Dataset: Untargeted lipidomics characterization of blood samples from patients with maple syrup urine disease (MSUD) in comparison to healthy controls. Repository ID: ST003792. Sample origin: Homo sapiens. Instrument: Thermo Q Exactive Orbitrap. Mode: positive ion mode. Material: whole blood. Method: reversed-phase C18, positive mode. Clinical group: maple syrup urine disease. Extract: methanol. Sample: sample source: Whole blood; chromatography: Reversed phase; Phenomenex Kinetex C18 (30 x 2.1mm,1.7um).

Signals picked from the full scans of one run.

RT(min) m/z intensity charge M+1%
1.91 554.461 5.7e4 - -
1.91 882.511 4.8e4 - -
1.91 990.729 4.7e4 - -
1.91 482.369 4.0e4 - -
1.91 832.239 2.3e4 - -
1.93 862.541 2.4e5 1 38
1.93 172.115 2.1e5 - -
1.93 830.515 1.6e5 1 48
1.93 435.264 1.3e5 1 26
1.93 902.676 1.2e5 1 55
1.93 554.175 1.1e5 1 35
1.93 349.237 9.0e4 - -
1.93 804.537 7.9e4 - -
1.93 575.467 7.7e4 - -
1.93 510.436 7.7e4 - -
1.93 946.703 7.2e4 1 59
1.93 687.459 7.2e4 - -
1.93 592.494 6.7e4 - -
1.93 377.211 6.5e4 - -
1.93 722.496 6.5e4 - -
1.93 557.457 4.4e4 - -
1.93 856.531 3.9e4 1 59
1.93 788.605 3.6e4 - -
1.93 504.381 3.6e4 - -
1.93 981.277 2.1e4 - -
1.93 270.279 2.0e4 - -
1.95 858.511 2.0e5 1 47
1.95 831.556 1.7e5 - -
1.95 858.649 1.5e5 1 60
1.95 886.543 1.2e5 1 59
1.95 812.506 1.1e5 - -
1.95 478.332 9.3e4 1 32
1.95 465.319 8.3e4 - -
1.95 700.556 4.6e4 - -
1.95 744.582 4.6e4 - -
1.95 855.556 4.1e4 - -
1.95 578.381 3.1e4 - -
1.95 450.300 3.1e4 - -
1.95 371.218 2.2e4 - -
1.95 980.276 2.1e4 - -
1.98 369.384 2.3e5 1 26
1.98 814.623 1.7e5 1 49
1.98 838.520 4.2e4 - -
1.98 263.237 3.0e4 - -
2.00 592.397 2.3e5 - -
2.00 770.598 2.2e5 1 49
2.00 828.537 9.6e4 1 50
2.00 614.535 9.2e4 1 36
2.00 619.490 7.0e4 - -
2.00 317.268 5.7e4 - -
2.00 656.530 5.1e4 - -
2.00 281.247 4.6e4 - -
2.00 299.258 4.6e4 - -
2.00 597.508 3.8e4 - -
2.00 422.384 3.1e4 - -
2.00 182.190 2.6e4 - -
2.00 883.513 2.2e4 - -
2.02 790.520 1.2e5 1 63
2.02 786.527 9.8e4 1 44
2.02 842.516 9.5e4 1 54
2.02 888.558 9.2e4 1 52
2.02 854.553 7.5e4 - -
2.02 612.502 6.9e4 - -
2.02 594.412 6.1e4 - -
2.02 655.561 5.5e4 - -
2.02 813.509 4.8e4 - -
2.02 417.336 4.4e4 - -
2.02 858.547 4.2e4 - -
2.02 747.500 3.9e4 - -
2.02 777.545 3.3e4 - -
2.02 1055.296 2.6e4 - -
2.02 198.149 2.5e4 - -
2.02 265.143 2.4e4 - -
2.02 760.222 2.1e4 - -
2.02 344.227 1.8e4 - -
2.04 814.521 2.6e5 1 52
2.04 820.533 1.8e5 - -
2.04 868.533 1.5e5 1 55
2.04 834.580 9.3e4 1 41
2.04 328.321 6.8e4 - -
2.04 840.536 5.8e4 1 66
2.04 568.477 5.2e4 - -
2.04 839.524 2.3e4 - -
2.04 850.520 2.0e4 - -
2.06 874.579 1.3e5 1 44
2.06 654.331 1.1e5 - -
2.06 786.490 8.5e4 1 48
2.06 421.306 7.7e4 - -
2.06 524.451 6.5e4 - -
2.06 228.196 4.1e4 - -
2.06 659.450 2.6e4 - -
2.06 422.326 2.4e4 - -
2.06 139.075 2.2e4 - -
2.08 385.234 1.6e5 1 23
2.08 306.276 1.2e5 - -
2.08 140.068 1.0e5 - -
2.08 401.208 8.1e4 - -
2.08 444.380 6.2e4 - -
2.08 215.125 5.5e4 - -
2.08 341.268 4.1e4 - -
2.08 794.495 3.6e4 - -
2.08 810.489 3.4e4 - -
2.08 335.125 2.8e4 - -
2.08 290.269 2.2e4 - -
2.08 180.102 2.1e4 - -
2.11 838.556 1.8e5 1 50
2.11 832.531 1.7e5 1 54
2.11 340.393 1.5e5 - -
2.11 870.547 1.4e5 1 47
2.11 842.552 8.4e4 1 54
2.11 480.426 5.1e4 - -
2.11 866.515 4.8e4 - -
2.11 808.510 4.5e4 - -
2.11 183.101 3.6e4 - -
2.11 316.212 2.5e4 - -
2.11 181.133 2.3e4 - -
2.11 315.178 2.2e4 - -
2.11 311.255 2.1e4 - -
2.11 197.117 2.1e4 - -
2.11 188.128 2.1e4 - -
2.13 796.511 1.9e5 - -
2.13 409.183 1.8e5 - -
2.13 770.495 1.5e5 1 39
2.13 467.236 7.3e4 - -
2.13 377.268 5.7e4 - -
2.13 436.399 4.5e4 - -
2.13 874.624 3.4e4 - -
2.15 628.194 1.3e5 - -
2.15 385.346 1.2e5 - -
2.15 310.310 9.9e4 - -
2.15 1010.749 6.1e4 - -
2.15 846.590 4.8e4 - -
2.15 511.396 3.9e4 - -
2.15 399.250 3.7e4 - -
2.15 1051.775 3.3e4 - -
2.15 882.582 2.5e4 - -
2.15 244.154 2.2e4 - -
2.17 462.415 2.5e5 1 29
2.17 858.583 1.6e5 - -
2.17 860.598 1.3e5 1 59
2.17 872.562 1.1e5 1 46
2.17 277.175 8.0e4 - -
2.17 269.185 7.9e4 - -
2.17 746.495 6.8e4 - -
2.17 473.264 6.6e4 - -
2.17 467.370 5.8e4 - -
2.17 445.388 4.2e4 - -
2.17 532.493 4.2e4 - -
2.17 297.082 2.0e4 - -
2.19 850.521 1.1e5 1 52
2.19 856.568 9.1e4 1 54
2.19 804.573 8.4e4 1 55
2.19 772.611 5.3e4 - -
2.19 758.496 3.8e4 - -
2.22 932.524 2.0e5 - -
2.22 418.388 1.4e5 1 29
2.22 336.325 1.1e5 - -
2.22 844.567 8.5e4 1 41
2.22 399.346 7.9e4 - -
2.22 770.531 7.8e4 - -
2.22 728.586 6.2e4 - -
2.22 401.362 4.7e4 - -
2.24 852.537 1.4e5 1 46
2.24 399.325 1.1e5 - -
2.24 859.587 8.4e4 - -
2.24 423.345 8.2e4 - -
2.24 748.546 7.1e4 - -
2.24 342.336 4.7e4 - -
2.24 421.328 4.1e4 - -
2.24 439.318 3.0e4 - -
2.26 819.516 2.4e5 1 58
2.26 221.110 2.1e5 - -
2.26 746.530 1.4e5 1 44
2.26 958.537 1.2e5 1 41
2.26 982.540 9.9e4 - -
2.26 261.148 9.2e4 - -
2.26 640.535 8.9e4 - -
2.26 837.544 7.9e4 - -
2.26 822.524 6.8e4 1 67
2.26 190.050 6.6e4 - -
2.26 490.388 6.5e4 - -
2.26 802.520 6.4e4 - -
2.26 825.545 5.9e4 - -
2.26 374.362 5.8e4 - -
2.26 685.202 5.4e4 - -
2.26 200.059 4.8e4 - -
2.26 357.336 4.3e4 - -
2.26 384.334 4.1e4 - -
2.26 698.474 3.9e4 - -
2.26 150.128 3.1e4 - -
2.26 125.107 2.9e4 - -
2.28 251.127 2.7e5 - -
2.28 157.170 2.3e5 1 11
2.28 778.617 2.2e5 1 59
2.28 273.167 2.0e5 - -
2.28 454.292 1.6e5 1 32
2.28 756.553 1.3e5 1 44
2.28 596.508 9.6e4 - -
2.28 261.130 6.5e4 - -
2.28 156.149 4.9e4 - -
